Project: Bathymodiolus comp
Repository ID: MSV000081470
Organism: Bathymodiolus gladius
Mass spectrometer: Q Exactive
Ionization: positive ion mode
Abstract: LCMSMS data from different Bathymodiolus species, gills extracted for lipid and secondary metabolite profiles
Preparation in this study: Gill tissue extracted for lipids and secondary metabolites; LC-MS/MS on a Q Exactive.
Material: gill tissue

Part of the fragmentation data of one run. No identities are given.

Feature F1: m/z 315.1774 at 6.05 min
```
> 315.177 100;
> 301.870 5;
> 300.869 34;
> 282.858 9;
> 269.267 6;
> 257.880 5;
> 256.879 37;
> 254.247 49;
> 254.211 44;
> 238.868 5
```

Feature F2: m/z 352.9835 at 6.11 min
```
> 352.985 46;
> 276.977 23;
> 276.870 17;
> 274.979 46;
> 201.057 37;
> 139.015 36;
> 127.033 100;
> 102.063 29;
> 101.060 72;
> 59.050 36
```

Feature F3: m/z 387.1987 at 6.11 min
```
> 387.197 51;
> 288.149 6;
> 287.146 100;
> 274.953 26;
> 263.089 6;
> 256.943 6;
> 212.952 7;
> 149.023 13;
> 60.082 9;
> 59.061 33
```

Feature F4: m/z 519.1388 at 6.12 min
```
> 359.029 16;
> 344.976 27;
> 300.063 8;
> 299.062 100;
> 281.051 10;
> 239.095 9;
> 167.055 46;
> 149.045 15;
> 91.058 38;
> 73.047 5
```

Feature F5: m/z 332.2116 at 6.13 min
```
> 332.212 100;
> 304.865 9;
> 286.854 3;
> 271.273 3;
> 270.270 35;
> 269.267 9;
> 268.264 4;
> 260.875 7;
> 176.989 4;
> 98.985 42
```

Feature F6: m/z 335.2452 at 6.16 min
```
> 324.834 5;
> 307.143 5;
> 306.865 14;
> 303.142 9;
> 289.131 11;
> 275.196 7;
> 274.193 100;
> 262.874 11;
> 241.918 6;
> 238.217 54
```

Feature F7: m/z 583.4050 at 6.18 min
```
> 101.060 100;
> 99.045 5;
> 59.050 15
```

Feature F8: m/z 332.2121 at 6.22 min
```
> 332.212 100;
> 304.865 9;
> 303.866 3;
> 271.272 4;
> 270.270 33;
> 269.267 9;
> 268.263 4;
> 260.875 7;
> 176.989 3;
> 98.985 35
```

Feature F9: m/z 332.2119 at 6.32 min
```
> 332.212 100;
> 304.865 8;
> 303.867 3;
> 271.273 4;
> 270.270 38;
> 269.266 11;
> 268.264 4;
> 260.875 7;
> 176.989 4;
> 98.985 40
```

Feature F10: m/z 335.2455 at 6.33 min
```
> 324.837 6;
> 306.864 18;
> 303.141 6;
> 289.131 10;
> 275.197 6;
> 274.193 100;
> 262.874 14;
> 241.917 5;
> 239.220 5;
> 238.217 50
```

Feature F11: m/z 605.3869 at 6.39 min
```
> 605.387 100;
> 310.207 1;
> 144.122 1;
> 73.960 1;
> 69.009 1
```

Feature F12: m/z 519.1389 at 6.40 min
```
> 359.029 15;
> 344.976 25;
> 300.061 11;
> 299.062 100;
> 281.049 11;
> 239.095 9;
> 167.056 47;
> 149.045 14;
> 91.058 29;
> 66.979 14
```

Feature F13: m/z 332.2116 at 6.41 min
```
> 332.212 100;
> 304.864 8;
> 286.855 3;
> 271.272 3;
> 270.270 41;
> 269.267 12;
> 268.264 4;
> 260.875 7;
> 176.989 4;
> 98.985 41
```

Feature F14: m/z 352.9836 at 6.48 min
```
> 352.985 57;
> 291.250 25;
> 276.975 21;
> 276.870 24;
> 274.979 46;
> 201.057 33;
> 139.016 34;
> 127.033 100;
> 101.060 70;
> 59.050 24
```

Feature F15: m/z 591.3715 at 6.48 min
```
> 591.373 100;
> 545.367 8;
> 396.174 1;
> 396.105 2;
> 277.244 1;
> 162.076 1;
> 139.017 2;
> 73.048 1
```

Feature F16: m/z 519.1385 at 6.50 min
```
> 359.029 13;
> 344.977 24;
> 300.063 9;
> 299.061 100;
> 281.050 12;
> 239.095 9;
> 167.055 52;
> 149.045 15;
> 91.058 29;
> 67.048 13
```

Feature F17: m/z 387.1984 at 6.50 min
```
> 387.197 61;
> 287.146 100;
> 274.952 29;
> 263.089 6;
> 256.942 7;
> 247.093 10;
> 212.952 9;
> 149.024 14;
> 60.082 13;
> 59.061 49
```

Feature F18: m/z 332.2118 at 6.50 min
```
> 332.212 100;
> 304.864 10;
> 303.865 3;
> 271.273 4;
> 270.270 42;
> 269.267 12;
> 268.264 5;
> 260.875 8;
> 176.989 4;
> 98.985 39
```

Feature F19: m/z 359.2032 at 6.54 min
```
> 359.204 100;
> 313.197 7;
> 302.868 1;
> 298.238 6;
> 280.847 1;
> 280.226 2;
> 264.879 1;
> 240.232 1;
> 117.125 1;
> 91.058 1
```

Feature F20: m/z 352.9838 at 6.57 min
```
> 352.983 67;
> 276.977 28;
> 276.870 24;
> 274.979 60;
> 201.057 44;
> 139.016 40;
> 127.032 98;
> 102.063 27;
> 101.060 100;
> 59.050 41
```

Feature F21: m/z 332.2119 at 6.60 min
```
> 332.212 100;
> 304.865 7;
> 271.274 5;
> 270.270 47;
> 269.267 12;
> 268.264 6;
> 260.875 7;
> 176.989 5;
> 98.985 46;
> 66.977 3
```

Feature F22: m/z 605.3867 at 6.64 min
```
> 605.388 100;
> 432.126 1;
> 274.114 1;
> 66.771 10
```

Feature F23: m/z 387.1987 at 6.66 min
```
> 387.197 59;
> 297.168 6;
> 288.150 5;
> 287.146 100;
> 274.952 27;
> 247.095 7;
> 212.952 6;
> 149.023 13;
> 60.082 12;
> 59.061 32
```

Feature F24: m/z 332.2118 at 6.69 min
```
> 332.212 100;
> 304.865 10;
> 303.866 3;
> 271.273 6;
> 270.270 51;
> 269.267 15;
> 268.264 5;
> 260.875 8;
> 176.989 3;
> 98.985 37
```

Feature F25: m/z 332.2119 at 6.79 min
```
> 332.212 100;
> 304.865 10;
> 303.866 4;
> 271.273 5;
> 270.270 58;
> 269.267 18;
> 268.264 7;
> 260.875 8;
> 176.989 4;
> 98.985 39
```

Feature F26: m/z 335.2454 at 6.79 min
```
> 307.143 6;
> 306.863 15;
> 303.142 8;
> 289.131 12;
> 275.196 6;
> 274.193 100;
> 262.873 16;
> 241.918 6;
> 238.216 51
```

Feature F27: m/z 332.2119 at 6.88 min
```
> 332.212 100;
> 304.865 8;
> 271.272 6;
> 270.270 64;
> 269.267 16;
> 268.263 7;
> 260.875 6;
> 176.988 3;
> 98.985 38
```

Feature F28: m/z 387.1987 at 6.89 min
```
> 387.197 58;
> 297.168 6;
> 287.147 100;
> 274.952 34;
> 263.090 5;
> 247.095 6;
> 212.953 8;
> 149.023 19;
> 60.082 13;
> 59.061 36
```

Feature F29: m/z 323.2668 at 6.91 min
```
> 323.266 14;
> 294.836 31;
> 263.218 7;
> 262.214 100;
> 256.879 6;
> 246.911 7;
> 112.958 12;
> 101.060 7;
> 66.987 8;
> 59.050 26
```

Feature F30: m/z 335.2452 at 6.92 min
```
> 307.143 5;
> 306.865 13;
> 303.140 8;
> 289.132 9;
> 288.853 7;
> 275.197 7;
> 274.193 100;
> 262.873 15;
> 241.918 7;
> 238.217 49
```
